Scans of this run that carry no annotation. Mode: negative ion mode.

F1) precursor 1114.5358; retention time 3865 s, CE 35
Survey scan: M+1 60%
325.265 129
705.294 164
723.169 71
731.330 46
749.314 76
836.464 49
854.407 46
952.433 53
983.475 153
1009.420 815
1027.394 891
1053.427 124
1070.364 270
1096.376 999

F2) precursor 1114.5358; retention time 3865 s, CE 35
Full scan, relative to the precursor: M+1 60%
325.220 110
705.166 84
706.344 184
723.232 81
984.335 148
1009.388 295
1010.458 697
1027.363 612
1028.428 960
1054.636 111
1070.644 157
1071.533 239
1096.475 436
1097.487 999

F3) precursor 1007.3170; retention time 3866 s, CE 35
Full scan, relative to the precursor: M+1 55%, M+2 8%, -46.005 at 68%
431.203 396
515.681 456
527.072 703
545.186 999
563.054 710
617.121 419
670.474 727
747.304 399
830.026 471
874.974 408
963.289 546
974.583 972
988.550 453
989.564 681

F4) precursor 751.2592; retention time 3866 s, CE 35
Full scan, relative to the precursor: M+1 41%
269.097 999
311.039 22
443.121 66
545.160 147
563.202 65
601.170 86
619.280 389
704.850 35
728.512 27

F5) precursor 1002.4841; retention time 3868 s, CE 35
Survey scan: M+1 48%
288.012 65
306.144 999
873.370 31
940.265 45
984.467 217

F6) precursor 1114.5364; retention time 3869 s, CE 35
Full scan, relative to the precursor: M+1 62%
705.539 118
706.463 107
723.384 75
983.402 71
984.532 159
1009.404 310
1010.542 672
1027.381 534
1028.585 999
1054.481 109
1070.523 164
1071.609 210
1096.564 379
1097.421 933

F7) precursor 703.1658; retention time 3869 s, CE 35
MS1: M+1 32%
619.189 22
659.370 21
660.652 233
661.253 999

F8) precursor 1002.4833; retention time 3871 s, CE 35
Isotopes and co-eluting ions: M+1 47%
306.095 999
307.121 298
485.294 58
695.725 39
874.617 45
909.540 112
915.202 39
917.364 43
941.314 83
942.085 45
959.233 63
980.995 119
985.199 66
985.851 57

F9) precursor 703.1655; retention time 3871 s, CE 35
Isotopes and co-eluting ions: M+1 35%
660.632 209
661.274 999

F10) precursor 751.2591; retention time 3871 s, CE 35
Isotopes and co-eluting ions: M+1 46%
225.132 20
269.084 999
311.015 40
443.158 88
545.145 157
563.205 97
587.149 54
601.389 52
619.302 522
687.527 21
704.749 26
728.767 26

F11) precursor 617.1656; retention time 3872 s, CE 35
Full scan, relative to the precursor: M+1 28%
289.127 60
409.278 999
453.142 196
471.245 58
573.184 534

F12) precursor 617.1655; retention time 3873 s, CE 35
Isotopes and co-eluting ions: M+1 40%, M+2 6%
289.105 31
409.187 999
453.242 153
471.260 45
573.287 566

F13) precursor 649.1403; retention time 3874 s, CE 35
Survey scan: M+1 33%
379.355 64
401.005 54
529.522 40
551.108 39
566.397 48
589.217 85
595.379 51
605.380 298
606.319 999
613.210 79
627.928 126
631.326 96
632.241 83
635.947 58

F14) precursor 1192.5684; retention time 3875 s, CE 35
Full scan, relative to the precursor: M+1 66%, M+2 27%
379.073 132
417.292 170
659.989 384
812.260 233
1047.239 248
1048.163 212
1062.041 182
1105.725 500
1130.479 789
1166.539 208
1174.179 999

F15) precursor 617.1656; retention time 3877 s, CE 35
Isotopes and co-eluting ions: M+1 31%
289.229 69
290.259 54
409.168 481
410.208 999
453.070 57
454.209 151
472.141 26
542.153 25
573.310 197
574.223 811
582.094 30
587.129 34
594.707 27
599.932 44

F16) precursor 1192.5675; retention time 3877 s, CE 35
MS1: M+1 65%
649.653 78
657.223 127
885.627 82
1023.523 106
1130.166 644
1130.971 50
1142.585 70
1174.326 999

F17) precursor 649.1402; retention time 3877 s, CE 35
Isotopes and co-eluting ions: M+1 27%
341.241 44
459.270 43
468.451 34
477.257 82
532.470 59
534.321 36
574.023 37
590.394 43
596.649 40
599.889 70
605.327 144
606.200 999
608.448 51
631.285 167

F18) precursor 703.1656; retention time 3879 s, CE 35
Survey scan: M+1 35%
451.237 57
617.105 27
659.042 999

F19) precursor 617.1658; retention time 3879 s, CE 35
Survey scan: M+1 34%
245.767 28
289.164 41
290.276 27
319.173 21
409.131 383
410.140 999
453.088 31
454.267 213
472.222 30
563.362 30
574.116 656
587.024 23
600.340 27

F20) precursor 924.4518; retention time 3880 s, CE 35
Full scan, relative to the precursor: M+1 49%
308.268 72
325.362 323
478.433 75
543.427 171
561.284 101
569.340 61
588.230 58
673.978 72
793.426 98
819.479 543
837.380 999
863.483 77
880.302 221
906.421 765

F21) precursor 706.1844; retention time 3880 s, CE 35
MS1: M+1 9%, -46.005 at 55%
516.256 22
620.272 25
659.789 59
661.148 82
662.220 999
687.480 40

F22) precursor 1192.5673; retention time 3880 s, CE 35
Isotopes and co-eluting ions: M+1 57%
450.219 481
920.540 199
1041.940 999
1107.242 481
1131.044 829
1147.186 233

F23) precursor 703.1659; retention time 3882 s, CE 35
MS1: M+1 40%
451.208 67
617.069 29
659.056 999

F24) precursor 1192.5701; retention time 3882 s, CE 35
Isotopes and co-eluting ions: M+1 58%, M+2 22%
609.423 89
886.069 202
1005.475 58
1064.247 316
1095.422 120
1131.622 999
1157.088 151
1175.307 533

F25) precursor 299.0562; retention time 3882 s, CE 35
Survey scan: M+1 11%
255.111 20
281.272 27
284.146 999

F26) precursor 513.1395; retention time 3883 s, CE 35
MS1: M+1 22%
163.035 354
325.221 118
349.033 999
403.085 36
410.974 50
424.847 86
436.787 52
445.145 71
453.241 87
466.918 108
469.173 351
471.342 62
492.804 55
495.134 85

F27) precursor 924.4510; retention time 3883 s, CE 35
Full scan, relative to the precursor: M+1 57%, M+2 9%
325.283 596
451.210 186
543.388 135
544.378 108
561.349 157
587.169 66
762.348 188
793.512 216
819.381 598
836.859 80
837.519 696
863.706 83
880.366 345
906.318 999

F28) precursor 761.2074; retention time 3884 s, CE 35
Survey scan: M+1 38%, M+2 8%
409.258 135
427.279 458
451.396 78
469.269 85
509.146 115
571.213 657
573.195 794
615.190 999
617.098 444
621.435 144
655.221 219
699.398 71
717.238 248
743.302 146

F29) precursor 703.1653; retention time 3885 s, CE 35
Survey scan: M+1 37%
451.237 27
452.217 86
615.981 45
618.050 30
658.997 108
660.093 999
668.146 25
671.394 22

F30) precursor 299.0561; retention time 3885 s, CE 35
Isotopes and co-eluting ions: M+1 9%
255.069 21
284.051 999

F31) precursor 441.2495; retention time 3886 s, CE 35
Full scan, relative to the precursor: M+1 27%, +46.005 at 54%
309.297 36
311.256 22
351.922 25
379.129 42
381.258 999
395.191 73
397.466 43
398.919 64
401.091 24
423.279 76

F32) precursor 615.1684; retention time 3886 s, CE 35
307.183 190
325.354 77
331.253 87
427.252 317
451.167 363
469.188 999
471.191 756
495.216 284
509.201 151
513.090 203
541.370 106
553.359 229
571.203 465
597.287 369

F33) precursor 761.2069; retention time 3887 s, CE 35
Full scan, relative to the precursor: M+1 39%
409.263 103
427.223 561
451.291 76
469.129 140
471.209 78
509.321 119
571.144 651
573.253 785
615.220 999
617.000 412
621.460 79
655.250 268
699.182 78
717.142 314

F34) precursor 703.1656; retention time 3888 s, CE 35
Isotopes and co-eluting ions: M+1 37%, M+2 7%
451.079 26
452.347 54
616.218 32
641.323 25
658.331 28
659.306 217
660.182 999
671.365 28

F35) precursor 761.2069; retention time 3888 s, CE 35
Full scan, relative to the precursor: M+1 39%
427.186 273
428.275 212
509.786 165
571.181 261
572.124 400
574.261 685
615.085 214
616.320 999
617.471 162
618.195 416
621.441 176
656.063 287
717.951 206
743.412 143

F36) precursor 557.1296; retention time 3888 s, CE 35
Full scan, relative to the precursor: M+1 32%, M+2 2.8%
471.168 54
513.127 999
539.409 21

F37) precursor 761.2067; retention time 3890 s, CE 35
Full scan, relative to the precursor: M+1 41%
410.337 135
427.108 287
428.164 321
470.231 159
571.130 197
572.199 547
573.146 190
574.237 504
615.080 322
616.212 999
617.273 96
618.205 267
656.199 284
718.286 166

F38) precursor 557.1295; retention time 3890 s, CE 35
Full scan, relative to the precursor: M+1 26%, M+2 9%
471.240 28
513.035 999

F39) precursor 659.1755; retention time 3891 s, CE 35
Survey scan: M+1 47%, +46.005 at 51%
391.150 35
451.117 999
495.219 50
513.217 66
555.260 23
582.362 21
583.252 41
615.229 348
617.347 78
622.214 29
627.385 72
637.259 37
640.250 21
641.207 83

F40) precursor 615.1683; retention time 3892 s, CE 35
325.116 147
339.142 116
349.033 187
425.147 208
427.194 627
451.200 347
469.184 992
471.253 999
495.229 302
513.154 281
553.340 261
571.298 329
596.721 150
597.410 408

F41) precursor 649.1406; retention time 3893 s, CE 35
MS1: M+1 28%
603.849 29
605.267 999
630.256 42

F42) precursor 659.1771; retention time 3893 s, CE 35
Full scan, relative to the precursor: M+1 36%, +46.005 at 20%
451.124 999
495.282 59
513.153 83
555.068 32
583.216 82
591.003 32
597.379 35
613.241 32
615.129 447
623.182 42
627.212 195
639.613 44
640.827 40
641.499 77

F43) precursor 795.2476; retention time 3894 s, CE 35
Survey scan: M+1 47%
545.443 67
571.273 92
587.446 75
649.000 53
669.113 107
685.874 50
695.260 121
730.913 761
734.411 137
745.595 132
747.064 54
749.376 115
750.345 154
751.279 999

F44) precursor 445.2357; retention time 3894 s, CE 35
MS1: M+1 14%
277.337 999
381.095 48
399.090 34
401.122 39
427.208 22

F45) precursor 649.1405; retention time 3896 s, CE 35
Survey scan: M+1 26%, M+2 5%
541.401 20
588.205 21
595.289 21
605.130 999
630.265 41
631.459 23

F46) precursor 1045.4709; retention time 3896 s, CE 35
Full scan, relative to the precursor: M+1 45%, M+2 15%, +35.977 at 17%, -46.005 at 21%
605.214 208
712.996 457
791.483 548
901.279 110
981.619 189
1000.654 132
1001.734 208
1025.259 195
1027.157 977
1027.927 999

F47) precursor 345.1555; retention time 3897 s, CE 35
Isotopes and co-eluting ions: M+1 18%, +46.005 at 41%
113.071 37
142.971 42
147.134 45
158.915 31
161.000 213
183.122 393
281.001 51
301.199 999
327.373 167

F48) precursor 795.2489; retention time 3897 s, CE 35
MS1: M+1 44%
539.463 183
545.137 151
563.014 240
633.607 211
671.146 126
730.940 999
748.961 159
751.050 871
762.962 157
768.721 134
772.676 182
775.543 152
776.582 266
777.308 118

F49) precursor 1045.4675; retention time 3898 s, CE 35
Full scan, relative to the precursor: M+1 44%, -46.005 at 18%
542.355 180
673.465 503
687.301 470
715.828 138
725.088 870
736.934 438
897.286 212
981.063 999
999.358 255
1025.055 267
1027.385 372

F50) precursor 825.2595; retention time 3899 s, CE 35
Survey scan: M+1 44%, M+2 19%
732.477 24
764.443 277
778.911 33
779.669 65
781.292 999
807.111 33

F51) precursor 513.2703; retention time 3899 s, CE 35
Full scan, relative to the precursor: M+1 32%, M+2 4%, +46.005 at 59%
144.857 65
148.818 51
163.128 474
191.074 70
325.167 64
349.240 999
363.186 41
445.121 148
466.953 86
469.190 263
471.301 45
477.243 49
492.994 91
495.234 68

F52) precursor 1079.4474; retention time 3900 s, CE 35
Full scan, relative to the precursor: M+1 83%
796.360 999
819.585 923
842.978 574
849.783 498
917.453 552
974.427 460
994.949 942
1007.537 589
1035.587 460
1061.065 458

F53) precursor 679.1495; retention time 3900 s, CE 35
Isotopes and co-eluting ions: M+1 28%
367.023 25
506.148 22
633.415 54
635.153 999
660.114 34
661.433 49

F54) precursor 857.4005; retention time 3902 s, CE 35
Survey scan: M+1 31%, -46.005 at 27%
439.279 179
515.203 327
563.124 205
585.840 128
587.253 409
617.452 231
660.205 179
724.888 208
741.566 155
753.196 153
770.791 245
777.792 220
813.396 999
839.205 230

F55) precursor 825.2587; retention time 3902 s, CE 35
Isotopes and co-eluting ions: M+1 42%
677.821 22
688.885 21
764.383 150
781.238 999
802.641 21
806.928 29

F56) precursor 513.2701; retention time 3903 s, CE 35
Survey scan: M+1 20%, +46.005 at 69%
163.008 272
191.076 86
245.009 34
274.798 32
293.157 27
325.170 61
349.178 999
367.226 137
425.117 99
467.215 207
469.241 372
470.447 75
475.579 46
480.117 34

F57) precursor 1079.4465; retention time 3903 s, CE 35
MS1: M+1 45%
714.453 481
748.066 643
748.719 416
844.495 999
899.391 190
974.764 405
993.062 317
1007.024 740
1033.466 270
1035.458 174
1043.642 286
1047.388 255
1061.206 303

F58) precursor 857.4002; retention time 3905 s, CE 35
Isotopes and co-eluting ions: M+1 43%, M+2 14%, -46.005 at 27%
269.238 154
409.082 223
473.439 223
635.202 183
754.461 319
771.438 137
783.230 298
795.266 384
811.039 317
813.383 999
815.078 154
834.835 326
838.818 280
839.497 256

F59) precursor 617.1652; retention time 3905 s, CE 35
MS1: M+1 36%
211.042 100
217.205 23
289.183 52
319.057 26
409.154 999
427.222 24
453.218 145
471.085 70
555.036 37
573.175 594
594.893 39
598.749 80
599.463 43

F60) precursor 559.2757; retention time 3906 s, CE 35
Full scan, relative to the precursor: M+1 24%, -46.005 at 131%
313.725 21
397.248 74
471.355 24
499.331 64
513.291 999
515.282 159
537.644 27
539.267 49
540.768 43
541.386 88

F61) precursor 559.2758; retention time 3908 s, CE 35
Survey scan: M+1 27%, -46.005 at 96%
397.063 38
455.451 27
512.729 43
513.352 999
515.227 316
523.092 43
536.513 20
541.303 76

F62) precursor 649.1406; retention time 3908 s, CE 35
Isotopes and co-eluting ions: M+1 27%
222.827 48
374.724 52
383.218 48
398.330 55
503.347 56
569.203 95
578.237 68
604.426 225
605.653 572
606.290 999
613.352 61
629.692 111
631.855 125
632.539 71

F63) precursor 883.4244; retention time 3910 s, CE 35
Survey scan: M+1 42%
266.216 40
284.155 34
484.195 45
502.300 156
734.392 240
752.388 55
766.546 54
778.341 41
796.338 178
821.402 525
835.441 74
839.391 76
853.503 999
865.299 841

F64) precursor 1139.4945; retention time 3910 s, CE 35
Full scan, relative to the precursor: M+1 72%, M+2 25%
806.410 146
834.605 24
848.368 24
866.439 999
950.540 33
977.502 33
1010.422 379
1046.340 63
1061.342 50
1077.503 36
1079.492 210
1095.541 27
1121.375 699

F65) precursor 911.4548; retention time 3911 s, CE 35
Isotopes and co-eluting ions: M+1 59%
294.337 69
312.261 230
530.438 66
548.412 49
556.220 56
574.136 39
679.211 75
779.985 88
780.645 88
806.508 49
824.329 999
850.353 74
867.404 111
893.391 178

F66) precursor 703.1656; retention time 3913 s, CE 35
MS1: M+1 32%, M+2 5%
451.210 53
615.302 38
617.120 43
659.145 999

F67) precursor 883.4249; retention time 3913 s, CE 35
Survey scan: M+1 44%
266.146 68
484.261 46
502.360 199
734.244 217
752.423 57
766.400 109
778.400 74
796.456 199
821.350 619
835.355 61
839.343 152
853.325 999
864.891 112
865.505 813

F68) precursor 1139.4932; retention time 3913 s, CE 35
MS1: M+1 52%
806.342 194
865.809 67
866.501 999
950.531 49
1009.763 42
1010.451 277
1046.373 58
1060.467 45
1061.434 56
1077.399 46
1078.501 22
1079.425 215
1095.503 36
1121.404 823

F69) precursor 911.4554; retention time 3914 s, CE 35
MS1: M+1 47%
294.212 53
312.172 153
530.247 66
548.327 115
556.356 31
587.237 44
661.302 92
679.378 33
780.254 115
792.485 45
824.398 999
850.337 140
867.346 179
893.275 304

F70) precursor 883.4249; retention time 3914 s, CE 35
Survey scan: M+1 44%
266.242 45
502.348 88
503.316 170
520.203 37
735.321 304
767.347 95
797.382 176
822.312 659
836.167 103
840.329 156
853.499 67
854.387 999
865.812 105
866.523 879

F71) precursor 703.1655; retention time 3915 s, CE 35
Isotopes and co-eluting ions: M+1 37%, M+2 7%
451.187 52
615.277 36
617.167 42
659.071 999

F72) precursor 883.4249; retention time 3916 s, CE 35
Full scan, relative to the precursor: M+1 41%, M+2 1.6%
502.297 110
503.400 103
734.353 54
735.419 328
753.313 119
767.246 80
779.268 56
797.317 166
822.379 708
836.228 90
840.351 173
853.817 197
854.434 999
866.339 972

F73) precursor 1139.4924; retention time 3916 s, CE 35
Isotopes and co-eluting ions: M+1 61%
806.481 64
807.453 127
866.509 494
867.488 977
951.280 45
1010.766 142
1011.503 387
1047.469 119
1062.501 60
1078.371 50
1079.485 51
1080.429 240
1121.606 63
1122.454 999

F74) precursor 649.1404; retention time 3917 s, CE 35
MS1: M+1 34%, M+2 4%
268.960 43
357.271 32
452.383 50
473.550 38
521.096 34
556.147 62
558.146 89
590.599 37
595.337 91
604.185 85
606.267 999
607.776 62
628.023 82
632.190 39

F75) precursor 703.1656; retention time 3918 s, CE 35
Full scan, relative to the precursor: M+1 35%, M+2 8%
451.180 43
452.281 45
616.290 47
618.114 33
658.484 42
659.238 752
660.188 999

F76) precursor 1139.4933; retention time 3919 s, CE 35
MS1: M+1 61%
806.356 133
807.443 158
835.542 57
866.438 497
867.475 999
1003.601 42
1010.345 88
1011.490 485
1047.110 108
1062.519 95
1079.493 76
1080.490 258
1121.260 99
1122.365 983

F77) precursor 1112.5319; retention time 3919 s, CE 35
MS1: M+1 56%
821.080 29
839.435 999
926.302 29
939.612 56
965.465 45
983.323 317
1019.208 77
1050.437 27
1054.120 35
1068.531 84
1071.687 32
1076.574 71
1094.499 828
1095.828 37

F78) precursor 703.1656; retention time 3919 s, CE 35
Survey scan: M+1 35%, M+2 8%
453.236 21
609.182 24
645.009 21
659.088 49
660.252 91
661.093 999
687.228 29

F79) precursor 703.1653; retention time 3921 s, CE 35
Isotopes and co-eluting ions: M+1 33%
452.156 41
615.560 20
616.271 28
617.622 24
618.307 35
659.196 644
660.220 999

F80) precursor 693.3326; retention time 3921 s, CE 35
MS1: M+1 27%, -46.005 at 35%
397.180 69
415.367 37
457.540 50
470.544 42
565.335 77
605.392 42
609.160 41
620.159 61
626.995 58
633.503 37
642.824 42
647.115 999
648.151 57
675.262 133

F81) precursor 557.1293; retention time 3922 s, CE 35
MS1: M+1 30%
349.228 33
471.176 30
513.179 999
539.318 34

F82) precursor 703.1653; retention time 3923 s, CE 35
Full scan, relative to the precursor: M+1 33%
452.310 21
619.105 39
659.150 70
660.493 362
661.254 999
673.436 25
686.110 21
687.226 49

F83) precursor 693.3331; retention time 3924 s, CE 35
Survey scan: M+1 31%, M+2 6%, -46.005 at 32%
393.123 21
415.278 37
646.652 102
647.302 999
650.318 25
674.755 38
675.488 44
677.255 23

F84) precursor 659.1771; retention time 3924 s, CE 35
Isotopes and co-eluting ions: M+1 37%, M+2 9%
318.980 24
349.325 26
391.062 41
451.130 999
469.117 27
495.263 48
513.269 130
583.307 64
615.237 383
627.027 86
640.615 28
641.352 28

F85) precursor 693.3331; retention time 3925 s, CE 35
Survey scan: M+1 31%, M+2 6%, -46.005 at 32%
437.374 30
458.304 51
518.347 46
523.123 36
544.950 29
587.668 67
623.316 28
631.658 38
634.208 50
648.221 999
649.795 126
675.260 48
676.235 81
677.825 86

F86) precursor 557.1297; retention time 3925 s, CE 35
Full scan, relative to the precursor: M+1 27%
348.974 38
471.094 50
510.427 22
513.160 999

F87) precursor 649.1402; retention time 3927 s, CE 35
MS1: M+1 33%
235.020 30
250.109 37
254.210 34
305.266 27
306.151 28
397.094 510
398.215 595
399.347 37
415.216 240
416.306 179
588.805 30
604.580 77
605.299 999
625.678 32

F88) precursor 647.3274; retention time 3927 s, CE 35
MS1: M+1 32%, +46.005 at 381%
235.111 44
253.123 56
287.139 25
305.109 36
397.167 999
415.254 487
587.110 51
603.198 23
605.039 21

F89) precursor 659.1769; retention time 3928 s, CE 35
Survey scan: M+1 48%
391.077 34
451.119 999
494.670 27
495.300 142
513.216 233
583.264 43
615.174 475
626.072 39
627.382 73
630.929 22
641.360 29

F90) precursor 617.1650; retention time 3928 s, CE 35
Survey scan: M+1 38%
289.065 47
409.159 999
453.299 219
471.051 106
571.258 22
573.169 683
598.421 26
599.303 20

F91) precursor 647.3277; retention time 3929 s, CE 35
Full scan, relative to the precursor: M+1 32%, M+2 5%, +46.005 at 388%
235.176 36
253.178 49
287.202 28
305.254 38
397.127 999
415.185 480
563.170 20
587.182 52
605.226 23

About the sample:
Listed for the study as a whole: Petroselinum crispum, blank sample
Acquired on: LTQ-FT (Thermo Fisher Scientific)
Run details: cultivar: Paramount; treatment: greenhouse grown; organism: Petroselinum crispum; tissue: shoot
Title: LC-MS analysis of parsley
